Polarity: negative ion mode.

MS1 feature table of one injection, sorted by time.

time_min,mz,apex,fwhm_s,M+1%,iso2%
8.68,183.014,1.0e1,6,-,-
8.69,102.951,3.5e1,12,-,-
8.70,134.989,1.6e1,6,-,-
8.70,104.931,5.1e0,5,-,-
8.70,198.865,5.0e0,5,-,-
8.71,135.905,9.1e0,3,-,-
8.72,144.926,3.3e1,29,-,-
8.72,206.975,3.2e1,11,-,-
8.73,147.896,7.1e0,5,-,-
8.74,112.992,1.1e1,5,-,-
8.74,142.943,6.1e0,6,-,-
8.74,190.929,1.1e1,9,-,-
8.75,178.982,1.0e1,7,-,-
8.75,123.904,6.3e0,5,-,-
8.75,249.166,4.1e0,6,-,-
8.77,145.931,1.9e1,3,-,-
8.79,217.864,1.3e1,7,-,-
8.79,130.891,5.1e0,6,-,-
8.82,173.876,2.3e1,21,-,-
8.82,134.895,1.2e1,8,-,-
8.84,118.997,1.3e1,11,-,-
8.84,172.872,1.2e1,9,-,-
8.84,112.984,8.1e0,6,-,-
8.85,145.934,2.4e1,9,-,-
8.85,134.992,1.8e1,9,-,-
8.87,117.932,3.2e1,29,-,-
8.87,287.782,6.1e0,5,-,-
8.87,113.928,6.1e0,8,-,-
8.88,447.136,2.4e1,4,-,-
8.88,129.935,6.1e0,4,-,-
8.88,136.895,5.1e0,4,-,-
8.90,206.979,3.4e1,4,-,-
8.90,146.887,5.1e0,4,-,-
8.90,448.137,7.1e0,3,-,-
8.91,102.953,2.7e1,5,-,-
8.92,142.933,7.1e0,6,-,-
8.93,178.979,1.1e1,7,-,-
8.94,125.932,3.0e1,33,-,-
8.94,199.857,1.2e1,3,-,-
8.94,187.854,9.1e0,4,-,-
8.94,425.105,4.1e0,3,-,-
8.95,117.929,2.9e1,7,-,-
8.95,103.925,1.9e1,4,-,-
8.95,262.863,1.8e1,3,-,-
8.95,580.088,1.3e1,2,-,-
8.95,127.939,7.5e0,3,-,-
8.96,556.016,2.4e1,6,-,-
8.96,503.117,9.1e0,3,-,-
8.96,112.990,9.1e0,7,-,-
8.96,102.950,2.9e1,4,-,-
8.96,647.329,2.3e1,8,-,-
8.96,229.020,6.1e0,5,-,-
8.97,511.096,2.8e1,3,-,-
8.98,101.939,1.2e1,5,-,-
8.99,647.024,4.9e1,6,-,-
8.99,144.929,3.9e1,15,-,-
8.99,178.984,1.4e1,8,-,-
8.99,217.868,1.2e1,5,-,-
8.99,189.864,5.1e0,5,-,-
8.99,263.861,4.1e0,3,-,-
9.00,676.021,1.4e1,6,-,-
9.00,125.879,8.2e0,2,-,-
9.00,171.933,6.9e0,6,-,-
9.00,235.926,6.1e0,3,-,-
9.00,155.864,5.1e0,3,-,-
9.01,172.874,9.1e0,2,-,-
9.01,618.051,5.1e0,5,-,-
9.02,190.930,1.4e1,10,-,-
9.02,123.902,6.1e0,4,-,-
9.03,188.863,6.1e0,7,-,-
9.05,145.934,2.2e1,5,-,-
9.05,532.099,1.6e1,4,-,-
9.05,134.990,1.6e1,14,-,-
9.07,112.987,1.3e1,6,-,-
9.07,528.102,1.1e1,5,-,-
9.08,678.013,1.1e1,4,-,-
9.08,172.866,9.1e0,3,-,-
9.08,229.024,7.1e0,4,-,-
9.08,156.940,5.2e0,5,-,-
9.08,794.941,5.1e0,7,-,-
9.09,368.979,1.7e1,2,-,-
9.10,293.182,3.7e1,11,-,-
9.10,145.932,2.5e1,12,-,-
9.10,134.903,1.6e1,5,-,-
9.10,103.923,1.6e1,4,-,-
9.10,162.987,1.5e1,4,-,-
9.10,630.015,1.0e1,4,-,-
9.11,221.155,3.9e1,4,-,-
9.11,511.095,2.1e1,3,-,-
9.12,206.978,2.9e1,6,-,-
9.12,114.940,1.5e1,4,-,-
9.12,146.941,2.6e1,17,-,-
9.12,114.936,1.3e1,12,-,-
9.12,352.858,8.1e0,2,-,-
9.12,187.856,7.8e0,4,-,-
9.12,263.876,4.1e0,3,-,-
9.13,136.894,7.6e0,2,-,-
9.14,173.873,1.9e1,4,-,-
9.14,199.861,1.5e1,5,-,-
9.15,117.930,3.5e1,10,-,-
9.16,103.925,1.7e1,7,-,-
9.17,178.975,8.5e0,4,-,-
9.17,102.951,3.6e1,25,-,-
9.17,221.158,2.9e1,6,-,-
9.17,183.018,2.0e1,11,-,-
9.17,168.991,7.1e0,4,-,-
9.18,556.012,1.3e1,5,-,-
9.18,702.965,5.4e0,4,-,-
9.19,146.941,1.7e1,4,-,-
9.19,113.930,9.1e0,7,-,-
9.20,100.935,4.8e1,45,-,-
9.20,117.933,3.2e1,3,-,-
9.20,217.862,8.1e0,2,-,-
9.21,187.978,9.1e0,10,-,-
9.21,189.868,8.1e0,5,-,-
9.21,126.937,7.1e0,6,-,-
9.22,556.022,1.8e1,6,-,-
9.22,532.079,1.8e1,2,-,-
9.22,101.940,1.6e1,3,-,-
9.22,438.099,1.3e1,5,-,-
9.22,118.927,1.1e1,8,-,-
9.23,144.924,3.5e1,3,-,-
9.23,684.982,4.3e0,4,-,-
9.23,218.874,1.6e1,6,-,-
9.23,647.326,1.5e1,4,-,-
9.24,100.933,4.3e1,4,-,-
9.24,173.874,2.5e1,9,-,-
9.24,647.029,1.9e1,5,-,-
9.24,272.792,1.0e1,3,-,-
9.24,168.994,5.1e0,6,-,-
9.25,206.980,2.3e1,4,-,-
9.25,118.995,1.2e1,2,-,-
9.25,134.989,1.2e1,4,-,-
9.25,199.857,7.4e0,2,-,-
9.26,174.875,2.0e1,4,-,-
9.27,633.002,5.1e0,4,-,-
9.28,145.934,2.4e1,6,-,-
9.28,142.941,5.1e0,7,-,-
9.29,287.793,5.1e0,6,-,-
9.29,136.899,5.1e0,6,-,-
9.30,221.159,2.3e1,6,-,-
9.31,183.015,1.2e1,12,-,-
9.32,162.988,1.7e1,13,-,-
9.32,127.870,5.1e0,5,-,-
9.33,125.932,2.5e1,8,-,-
9.33,647.013,2.0e1,5,-,-
9.33,114.942,1.3e1,4,-,-
9.34,199.854,9.1e0,4,-,-
9.34,146.940,2.2e1,6,-,-
9.35,103.923,2.0e1,24,-,-
9.35,101.932,1.1e1,3,-,-
9.37,528.097,9.1e0,5,-,-
9.37,147.890,8.1e0,6,-,-
9.38,262.864,1.0e1,4,-,-
9.38,294.190,7.1e0,6,-,-
9.38,109.944,4.1e0,3,-,-
9.39,144.926,4.2e1,73,-,-
9.40,118.995,7.9e0,5,-,-
9.41,125.882,1.3e1,6,-,-
9.41,217.866,1.3e1,5,-,-
9.41,200.865,9.7e0,6,-,-
9.44,221.159,1.8e1,3,-,-
9.44,134.902,1.3e1,6,-,-
9.45,206.978,2.7e1,3,-,-
9.45,393.203,1.3e1,4,-,-
9.45,216.857,1.1e1,7,-,-
9.45,127.941,7.1e0,4,-,-
9.46,135.901,6.4e0,5,-,-
9.47,145.933,2.1e1,10,-,-
9.47,113.927,7.0e0,4,-,-
9.48,118.932,1.2e1,5,-,-
9.49,530.082,7.1e0,3,-,-
9.49,215.880,6.1e0,5,-,-
9.50,134.991,1.7e1,4,-,-
9.50,112.988,1.1e1,15,-,-
9.52,118.996,1.3e1,12,-,-
9.52,114.936,1.3e1,7,-,-
9.54,125.875,1.5e1,2,-,-
9.54,118.935,1.1e1,3,-,-
9.56,218.872,1.5e1,19,-,-
9.56,127.948,7.1e0,5,-,-
9.56,162.896,6.1e0,5,-,-
9.56,215.875,6.1e0,4,-,-
9.57,134.897,1.8e1,6,-,-
9.57,110.946,6.1e0,4,-,-
9.57,113.929,5.1e0,8,-,-
9.58,114.941,1.5e1,6,-,-
9.58,190.925,1.4e1,5,-,-
9.61,171.878,7.1e0,6,-,-
9.62,125.931,2.8e1,3,-,-
9.62,287.787,7.1e0,4,-,-
9.63,117.933,3.5e1,8,-,-
9.63,134.901,1.4e1,3,-,-
9.65,174.883,1.7e1,8,-,-
9.65,216.860,1.0e1,7,-,-
9.66,125.934,2.9e1,3,-,-
9.66,162.988,2.0e1,3,-,-
9.67,114.937,1.5e1,5,-,-
9.67,183.015,1.2e1,2,-,-
9.67,126.936,1.0e1,5,-,-
9.68,146.941,2.5e1,9,-,-
9.68,189.864,8.1e0,3,-,-
9.69,127.935,9.1e0,5,-,-
9.69,188.863,6.1e0,6,-,-
9.70,165.912,6.1e0,4,-,-
9.71,218.869,1.6e1,7,-,-
9.71,112.991,6.1e0,6,-,-
9.72,217.867,9.7e0,5,-,-
9.72,102.952,3.2e1,22,-,-
9.72,103.921,1.7e1,17,-,-
9.72,187.982,7.1e0,6,-,-
9.72,123.907,7.1e0,4,-,-
9.74,368.983,3.4e1,14,-,-
9.74,206.979,2.8e1,13,-,-
9.74,136.896,6.1e0,5,-,-
9.77,117.931,3.3e1,5,-,-
9.77,171.877,7.6e0,4,-,-
9.78,100.933,5.1e1,5,-,-
9.78,262.864,1.5e1,8,-,-
9.78,200.858,1.0e1,5,-,-
9.79,174.873,1.7e1,6,-,-
9.79,216.861,1.1e1,8,-,-
9.80,199.855,1.2e1,5,-,-
9.80,135.910,8.1e0,5,-,-
9.81,134.994,1.2e1,3,-,-
9.82,485.281,3.8e1,3,-,-
9.82,127.878,5.5e0,4,-,-
9.83,485.277,4.4e1,13,-,-
9.83,531.285,3.9e1,4,-,-
9.83,206.973,2.6e1,3,-,-
9.83,190.931,1.5e1,12,-,-
9.83,114.938,2.2e1,14,-,-
9.83,168.993,8.1e0,6,-,-
9.83,188.858,7.1e0,5,-,-
9.84,368.976,3.3e1,5,-,-
9.84,249.188,2.2e1,5,-,-
9.84,200.861,9.1e0,3,-,-
9.85,134.990,1.4e1,3,-,-
9.85,127.872,7.2e0,8,-,-
9.86,165.912,8.1e0,5,-,-
9.87,174.879,2.3e1,3,-,-
9.87,187.983,9.1e0,6,-,-
9.87,197.862,7.1e0,2,-,-
9.88,112.988,9.1e0,7,-,-
9.88,421.781,4.1e0,5,-,-
9.89,217.864,9.7e0,6,-,-
9.90,178.980,1.2e1,8,-,-
9.90,293.183,8.1e0,6,-,-
9.92,134.989,1.1e1,8,-,-
9.93,102.950,3.4e1,11,-,-
9.93,249.188,2.7e1,5,-,-
9.93,172.874,1.6e1,3,-,-
9.93,175.871,7.1e0,4,-,-
9.94,127.938,9.1e0,5,-,-
9.95,174.876,1.6e1,6,-,-
9.95,101.935,1.5e1,4,-,-
9.95,199.857,1.3e1,3,-,-
9.95,339.199,7.6e0,5,-,-
9.95,926.365,5.1e0,7,-,-
9.96,145.932,2.9e1,6,-,-
9.96,173.878,1.7e1,4,-,-
9.96,532.279,1.2e1,4,-,-
9.98,188.861,8.1e0,4,-,-
9.99,125.877,1.3e1,3,-,-
9.99,189.865,9.1e0,3,-,-
10.00,125.931,3.5e1,21,-,-
10.00,113.929,6.1e0,5,-,-
10.01,486.283,1.2e1,7,-,-
10.01,127.871,8.1e0,5,-,-
10.02,117.931,3.8e1,12,-,-
10.02,531.285,2.5e1,3,-,-
10.02,206.979,2.4e1,8,-,-
10.02,103.921,1.8e1,2,-,-
10.02,134.898,1.8e1,6,-,-
10.03,378.784,1.1e1,3,-,-
10.03,104.927,7.0e0,5,-,-
10.04,118.929,1.1e1,5,-,-
10.04,173.934,7.1e0,4,-,-
10.05,145.933,2.4e1,26,-,-
10.05,173.873,1.8e1,4,-,-
10.05,675.361,5.3e1,4,27,-
10.05,379.783,5.1e0,2,-,-
10.06,485.286,2.4e1,7,-,-
10.06,146.941,2.1e1,4,-,-
10.07,137.011,4.9e1,57,-,-
10.07,532.296,1.1e1,3,-,-
10.08,722.365,1.4e1,6,-,-
10.09,112.986,9.1e0,7,-,-
10.10,187.859,1.5e1,7,-,-
10.11,721.365,2.8e1,14,-,-
10.11,125.932,3.5e1,27,-,-
10.12,103.922,1.3e1,4,-,-
10.12,118.996,1.2e1,3,-,-
10.13,178.982,1.4e1,5,-,-
10.13,262.859,1.1e1,3,-,-
10.13,136.895,1.0e1,3,-,-
10.14,162.987,1.8e1,10,-,-
10.15,531.291,2.7e1,4,-,-
10.15,352.849,9.1e0,6,-,-
10.16,272.792,1.4e1,3,-,-
10.16,126.932,8.9e0,10,-,-
10.16,187.978,8.1e0,4,-,-
10.16,273.803,5.1e0,4,-,-
10.17,486.289,1.0e1,3,-,-
10.18,147.895,7.1e0,7,-,-
10.18,585.192,7.1e0,6,-,-
10.19,135.903,7.1e0,6,-,-
10.20,174.876,1.9e1,11,-,-
10.20,218.873,1.7e1,4,-,-
10.20,134.991,1.5e1,18,-,-
10.20,154.942,7.1e0,3,-,-
10.22,502.198,6.1e0,4,-,-
10.22,675.361,3.9e1,8,-,-
10.22,101.939,1.8e1,8,-,-
10.23,217.869,7.1e0,3,-,-
10.24,118.934,1.5e1,8,-,-
10.24,103.925,1.4e1,7,-,-
10.24,218.869,1.0e1,4,-,-
10.24,122.896,8.1e0,7,-,-
10.25,485.282,2.6e1,7,-,-
10.25,249.191,2.3e1,7,-,-
10.25,272.791,1.1e1,4,-,-
10.25,112.981,7.7e0,4,-,-
10.26,114.939,1.8e1,6,-,-
10.26,154.936,7.1e0,2,-,-
10.27,180.980,5.1e0,6,-,-
10.27,127.873,7.1e0,6,-,-
10.28,249.183,1.6e1,5,-,-
10.28,118.999,9.1e0,3,-,-
10.30,531.280,2.9e1,3,-,-
10.30,101.935,1.5e1,9,-,-
10.32,272.797,1.5e1,2,-,-
10.33,178.985,1.1e1,9,-,-
10.33,262.856,8.1e0,5,-,-
10.33,103.922,1.4e1,14,-,-
10.33,187.857,1.1e1,5,-,-
10.33,125.876,8.5e0,6,-,-
10.35,178.980,1.0e1,4,-,-
10.36,113.932,7.6e0,3,-,-
10.37,136.894,1.2e1,3,-,-
10.38,134.896,1.8e1,8,-,-
10.38,676.368,1.5e1,9,-,-
10.39,173.879,2.9e1,6,-,-
10.39,183.020,1.2e1,7,-,-
10.39,173.932,6.1e0,3,-,-
10.40,675.350,2.9e1,4,-,-
10.40,262.866,1.1e1,4,-,-
10.40,171.925,7.1e0,2,-,-
10.40,154.940,4.1e0,6,-,-
10.42,114.941,1.7e1,4,-,-
10.43,677.373,9.1e0,3,-,-
10.43,141.930,7.1e0,3,-,-
10.44,206.980,3.1e1,6,-,-
10.44,126.936,7.1e0,5,-,-
10.44,187.855,1.4e1,6,-,-
10.44,190.930,1.0e1,6,-,-
10.45,199.863,2.0e1,4,-,-
10.45,103.926,1.5e1,6,-,-
10.47,175.881,6.1e0,5,-,-
10.47,123.907,6.1e0,6,-,-
10.48,189.869,1.3e1,4,-,-
10.49,721.365,3.1e1,14,-,-
10.49,352.866,8.1e0,4,-,-
10.49,675.362,4.1e1,12,-,-
10.49,162.988,1.5e1,8,-,-
10.49,339.202,1.1e1,4,-,-
10.50,102.951,4.2e1,34,-,-
10.50,216.859,1.5e1,5,-,-
10.50,134.989,1.2e1,5,-,-
10.50,127.944,6.7e0,6,-,-
10.51,217.859,1.1e1,9,-,-
10.53,145.936,1.8e1,6,-,-
10.53,136.895,1.0e1,3,-,-
10.53,110.948,4.1e0,7,-,-
10.54,128.933,9.1e0,4,-,-
10.54,188.857,6.1e0,6,-,-
10.54,217.868,1.4e1,5,-,-
10.55,117.931,3.7e1,33,-,-
10.55,173.876,2.2e1,15,-,-
10.55,433.713,6.2e0,6,-,-
10.56,183.019,1.4e1,8,-,-
10.57,127.871,5.6e0,7,-,-
10.58,722.396,1.2e1,4,-,-
10.59,112.985,8.1e0,7,-,-
10.60,146.942,2.0e1,5,-,-
10.60,127.940,9.2e0,8,-,-
10.61,101.937,1.5e1,5,-,-
10.62,178.977,1.5e1,6,-,-
10.62,485.287,7.1e0,5,-,-
10.62,109.934,5.0e0,6,-,-
10.62,447.977,4.1e0,4,-,-
10.63,114.941,2.2e1,6,-,-
10.63,216.858,1.1e1,3,-,-
10.64,128.928,6.8e0,5,-,-
10.65,136.895,1.1e1,5,-,-
10.65,378.782,5.1e0,4,-,-
10.65,103.925,2.1e1,10,-,-
10.65,134.898,1.9e1,13,-,-
10.65,173.937,7.6e0,5,-,-
10.66,162.988,1.5e1,5,-,-
